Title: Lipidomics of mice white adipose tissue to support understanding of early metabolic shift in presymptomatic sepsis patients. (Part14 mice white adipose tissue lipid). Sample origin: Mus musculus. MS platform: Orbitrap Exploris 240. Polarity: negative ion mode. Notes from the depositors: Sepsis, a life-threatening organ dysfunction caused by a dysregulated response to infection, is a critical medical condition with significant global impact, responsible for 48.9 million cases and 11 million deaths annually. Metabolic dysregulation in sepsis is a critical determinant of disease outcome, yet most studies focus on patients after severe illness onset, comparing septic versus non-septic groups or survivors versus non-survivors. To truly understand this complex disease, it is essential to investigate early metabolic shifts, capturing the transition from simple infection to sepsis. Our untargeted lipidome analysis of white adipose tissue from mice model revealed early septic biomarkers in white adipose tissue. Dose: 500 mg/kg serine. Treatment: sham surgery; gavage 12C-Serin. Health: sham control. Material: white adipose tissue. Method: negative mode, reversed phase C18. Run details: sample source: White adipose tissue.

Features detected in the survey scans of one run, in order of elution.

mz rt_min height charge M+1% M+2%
1035.182 13.52 1.2e5 1 46 -
1037.197 13.52 1.1e5 - - -
313.968 13.52 1.0e5 - - -
1055.093 13.52 8.8e4 - - -
1125.175 13.52 8.1e4 - - -
1115.135 13.52 7.8e4 - - -
275.906 13.54 6.2e4 - - -
628.251 13.54 6.1e4 - - -
572.851 13.54 6.0e4 - - -
556.815 13.54 6.0e4 - - -
1042.120 13.56 4.3e5 1 64 37
815.177 13.56 4.0e5 - - -
1040.122 13.56 3.6e5 1 81 -
816.179 13.56 3.5e5 1 66 -
905.228 13.56 3.1e5 - - -
906.229 13.56 3.0e5 - - -
907.227 13.56 2.9e5 - - -
1032.091 13.56 2.8e5 1 68 55
1030.094 13.56 2.0e5 1 77 -
303.939 13.56 1.5e5 - - -
745.138 13.56 1.3e5 1 50 -
964.210 13.56 1.0e5 - - -
1051.151 13.56 8.7e4 - - -
595.121 13.56 7.0e4 - - -
796.546 13.57 7.0e4 - - -
305.936 13.58 9.7e4 - - -
218.817 13.58 6.6e4 - - -
1117.142 13.58 6.1e4 - - -
1108.116 13.59 4.5e5 1 109 -
1031.192 13.59 3.3e5 - - -
1138.204 13.59 1.9e5 - - -
367.906 13.59 7.6e4 - - -
728.559 13.60 3.8e5 1 59 -
803.105 13.60 2.7e5 - - -
804.106 13.60 2.5e5 1 77 -
971.188 13.60 2.1e5 - - -
1155.187 13.60 2.0e5 - - -
893.155 13.60 2.0e5 - - -
1152.190 13.60 1.9e5 - - -
894.155 13.60 1.9e5 - - -
